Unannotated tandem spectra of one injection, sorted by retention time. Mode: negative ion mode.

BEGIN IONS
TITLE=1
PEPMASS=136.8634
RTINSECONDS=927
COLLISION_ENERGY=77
76.970 6
78.959 8
94.980 6
99.926 9
136.863 100
END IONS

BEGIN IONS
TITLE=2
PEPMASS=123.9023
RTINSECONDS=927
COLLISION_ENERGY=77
41.015 1
55.946 1
82.041 1
88.972 1
123.902 100
END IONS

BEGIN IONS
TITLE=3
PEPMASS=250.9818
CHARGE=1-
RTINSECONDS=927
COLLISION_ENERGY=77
58.566 100
64.508 72
81.869 91
END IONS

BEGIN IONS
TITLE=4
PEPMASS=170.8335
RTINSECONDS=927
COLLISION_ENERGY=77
40.738 18
40.987 21
41.660 18
83.660 19
170.833 100
END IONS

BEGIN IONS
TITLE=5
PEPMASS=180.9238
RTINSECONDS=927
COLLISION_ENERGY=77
58.070 9
83.025 100
112.923 14
180.925 18
END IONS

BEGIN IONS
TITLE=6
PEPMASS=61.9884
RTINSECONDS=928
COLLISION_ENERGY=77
45.994 7
61.988 100
END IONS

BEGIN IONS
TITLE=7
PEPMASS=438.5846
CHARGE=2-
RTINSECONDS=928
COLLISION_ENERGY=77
96.970 36
105.688 30
111.020 36
128.035 92
158.926 100
163.967 37
207.813 28
272.957 38
289.103 30
323.025 58
END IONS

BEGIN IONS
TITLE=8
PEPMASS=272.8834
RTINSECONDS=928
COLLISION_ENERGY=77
99.926 36
116.929 100
239.856 3
254.870 3
272.883 8
END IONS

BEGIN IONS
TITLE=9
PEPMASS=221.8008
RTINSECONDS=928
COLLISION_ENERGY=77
60.027 4
61.919 3
123.902 100
141.109 3
155.851 4
221.801 13
END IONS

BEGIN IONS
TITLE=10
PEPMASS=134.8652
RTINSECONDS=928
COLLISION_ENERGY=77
42.989 1
99.926 7
109.024 1
134.866 100
END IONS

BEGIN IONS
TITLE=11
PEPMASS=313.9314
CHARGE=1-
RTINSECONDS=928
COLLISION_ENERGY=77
61.989 100
66.775 9
95.658 11
END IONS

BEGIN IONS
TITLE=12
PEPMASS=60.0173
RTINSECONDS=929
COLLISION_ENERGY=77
60.017 100
END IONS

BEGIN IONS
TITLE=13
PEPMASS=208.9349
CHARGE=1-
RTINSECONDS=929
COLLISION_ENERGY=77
56.477 96
56.655 100
81.807 87
139.806 94
END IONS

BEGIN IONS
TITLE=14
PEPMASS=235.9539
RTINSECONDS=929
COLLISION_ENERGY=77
102.530 85
107.056 94
149.767 96
229.231 100
END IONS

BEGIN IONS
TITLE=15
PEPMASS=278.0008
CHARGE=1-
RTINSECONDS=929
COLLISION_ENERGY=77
53.946 46
61.988 100
130.160 47
136.057 49
154.905 44
END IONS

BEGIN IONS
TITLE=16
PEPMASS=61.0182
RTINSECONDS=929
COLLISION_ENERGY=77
60.994 1
61.018 100
END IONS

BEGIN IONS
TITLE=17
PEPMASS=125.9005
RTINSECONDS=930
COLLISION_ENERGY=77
65.541 2
66.927 2
125.900 100
END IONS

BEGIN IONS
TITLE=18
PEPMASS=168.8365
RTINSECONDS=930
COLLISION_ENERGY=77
40.881 56
84.150 58
93.996 54
96.522 53
168.836 100
END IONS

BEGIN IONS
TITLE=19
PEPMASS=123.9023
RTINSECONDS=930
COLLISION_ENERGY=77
66.044 1
70.985 1
94.030 2
123.902 100
END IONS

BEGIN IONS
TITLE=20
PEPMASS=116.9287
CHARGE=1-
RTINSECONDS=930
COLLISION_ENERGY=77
73.030 5
99.926 36
116.929 100
END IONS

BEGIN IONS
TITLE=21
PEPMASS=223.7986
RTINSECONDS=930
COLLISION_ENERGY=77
111.064 5
123.902 100
125.900 99
223.799 24
END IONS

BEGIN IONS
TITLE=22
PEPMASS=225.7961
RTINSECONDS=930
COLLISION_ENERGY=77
123.903 20
125.900 100
127.898 22
179.124 7
225.796 20
END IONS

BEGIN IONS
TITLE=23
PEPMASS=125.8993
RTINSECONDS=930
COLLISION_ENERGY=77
47.933 1
48.000 1
51.945 1
55.947 1
58.026 1
63.096 1
64.922 1
65.978 1
66.972 1
73.878 1
75.048 1
77.073 1
84.019 1
96.886 2
105.087 1
112.118 1
112.128 2
119.094 2
125.900 100
END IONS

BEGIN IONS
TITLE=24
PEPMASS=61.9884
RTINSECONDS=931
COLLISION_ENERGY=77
45.994 7
61.988 100
END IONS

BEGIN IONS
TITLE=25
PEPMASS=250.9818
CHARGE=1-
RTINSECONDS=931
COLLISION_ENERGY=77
57.089 69
61.779 70
78.384 71
97.954 66
111.776 72
140.536 65
149.343 84
178.985 100
END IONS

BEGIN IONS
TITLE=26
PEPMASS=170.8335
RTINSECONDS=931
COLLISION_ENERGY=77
47.863 24
53.532 26
85.930 26
170.834 100
END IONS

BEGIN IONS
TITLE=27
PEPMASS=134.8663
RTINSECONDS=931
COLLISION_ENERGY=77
78.004 1
99.926 10
134.866 100
END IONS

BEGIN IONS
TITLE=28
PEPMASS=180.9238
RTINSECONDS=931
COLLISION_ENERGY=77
41.015 12
83.025 100
98.985 10
180.923 24
END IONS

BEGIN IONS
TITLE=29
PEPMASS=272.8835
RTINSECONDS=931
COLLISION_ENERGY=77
88.109 2
99.926 34
116.929 100
254.872 4
263.763 2
272.883 13
END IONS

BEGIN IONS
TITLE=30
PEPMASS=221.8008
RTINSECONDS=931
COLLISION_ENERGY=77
67.378 4
87.239 4
123.902 100
221.802 12
END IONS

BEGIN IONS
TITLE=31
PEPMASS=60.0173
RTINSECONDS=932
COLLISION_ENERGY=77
60.017 100
END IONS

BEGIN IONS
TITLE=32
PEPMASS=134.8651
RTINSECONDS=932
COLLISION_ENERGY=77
43.237 1
99.926 6
134.866 100
END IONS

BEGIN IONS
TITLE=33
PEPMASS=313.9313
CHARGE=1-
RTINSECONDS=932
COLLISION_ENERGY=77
54.486 10
56.475 10
57.307 12
61.989 100
66.318 10
72.259 9
73.492 11
76.837 12
95.416 11
96.570 9
97.911 11
122.685 10
170.517 10
201.830 11
END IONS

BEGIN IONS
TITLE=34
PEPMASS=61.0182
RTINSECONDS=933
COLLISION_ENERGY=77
60.994 1
61.018 100
END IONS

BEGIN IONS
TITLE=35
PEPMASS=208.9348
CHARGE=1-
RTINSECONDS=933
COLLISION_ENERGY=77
155.677 100
END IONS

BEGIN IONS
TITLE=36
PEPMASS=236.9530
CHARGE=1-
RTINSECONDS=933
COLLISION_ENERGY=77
59.014 3
83.931 3
99.926 26
100.934 3
114.936 5
116.929 100
136.864 3
141.890 4
158.894 3
END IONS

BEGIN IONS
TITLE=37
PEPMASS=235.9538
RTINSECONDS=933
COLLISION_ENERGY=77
68.973 100
90.687 94
95.881 97
112.485 79
END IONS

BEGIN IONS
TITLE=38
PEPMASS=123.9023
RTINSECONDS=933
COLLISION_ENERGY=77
82.041 1
94.030 1
123.902 100
END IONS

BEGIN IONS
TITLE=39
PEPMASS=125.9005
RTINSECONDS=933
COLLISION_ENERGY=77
62.405 2
80.322 2
89.376 2
125.900 100
END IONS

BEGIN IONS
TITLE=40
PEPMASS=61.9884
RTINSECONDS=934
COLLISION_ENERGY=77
45.994 7
61.988 100
END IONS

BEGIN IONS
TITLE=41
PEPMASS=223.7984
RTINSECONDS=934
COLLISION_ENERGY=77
123.902 96
125.900 100
134.866 5
223.798 23
END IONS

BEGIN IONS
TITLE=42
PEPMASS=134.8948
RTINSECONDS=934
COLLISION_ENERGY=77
45.950 2
99.926 10
134.895 100
END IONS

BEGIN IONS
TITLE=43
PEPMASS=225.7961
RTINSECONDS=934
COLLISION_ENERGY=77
94.934 5
123.903 21
125.900 100
127.897 31
143.073 5
225.796 12
END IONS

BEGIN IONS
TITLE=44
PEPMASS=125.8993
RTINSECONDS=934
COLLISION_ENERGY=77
62.715 2
63.857 2
70.324 2
74.587 2
95.118 2
121.136 2
125.900 100
END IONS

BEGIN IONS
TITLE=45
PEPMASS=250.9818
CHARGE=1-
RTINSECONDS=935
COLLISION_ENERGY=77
73.322 100
77.687 84
83.043 93
103.855 86
232.326 100
END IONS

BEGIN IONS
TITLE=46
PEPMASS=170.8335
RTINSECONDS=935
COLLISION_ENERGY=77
43.168 30
43.442 29
78.768 22
88.363 23
148.556 25
151.503 26
170.834 100
END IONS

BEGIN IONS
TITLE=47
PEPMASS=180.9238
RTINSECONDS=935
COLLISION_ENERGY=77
83.025 100
112.923 13
142.015 10
178.081 10
180.924 19
END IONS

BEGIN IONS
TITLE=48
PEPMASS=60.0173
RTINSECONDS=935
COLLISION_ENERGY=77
60.017 100
END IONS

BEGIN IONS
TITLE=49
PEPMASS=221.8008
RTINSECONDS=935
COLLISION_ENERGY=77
53.632 3
69.278 4
123.902 100
129.341 4
193.982 3
221.801 15
END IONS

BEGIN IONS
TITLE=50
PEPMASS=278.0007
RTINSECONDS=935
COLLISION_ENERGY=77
60.205 72
61.988 100
107.421 81
218.418 83
END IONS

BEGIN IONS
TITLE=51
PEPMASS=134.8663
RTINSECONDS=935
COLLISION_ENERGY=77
94.108 2
99.926 7
134.866 100
END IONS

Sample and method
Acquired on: Thermo Orbitrap Exploris 240
Preparation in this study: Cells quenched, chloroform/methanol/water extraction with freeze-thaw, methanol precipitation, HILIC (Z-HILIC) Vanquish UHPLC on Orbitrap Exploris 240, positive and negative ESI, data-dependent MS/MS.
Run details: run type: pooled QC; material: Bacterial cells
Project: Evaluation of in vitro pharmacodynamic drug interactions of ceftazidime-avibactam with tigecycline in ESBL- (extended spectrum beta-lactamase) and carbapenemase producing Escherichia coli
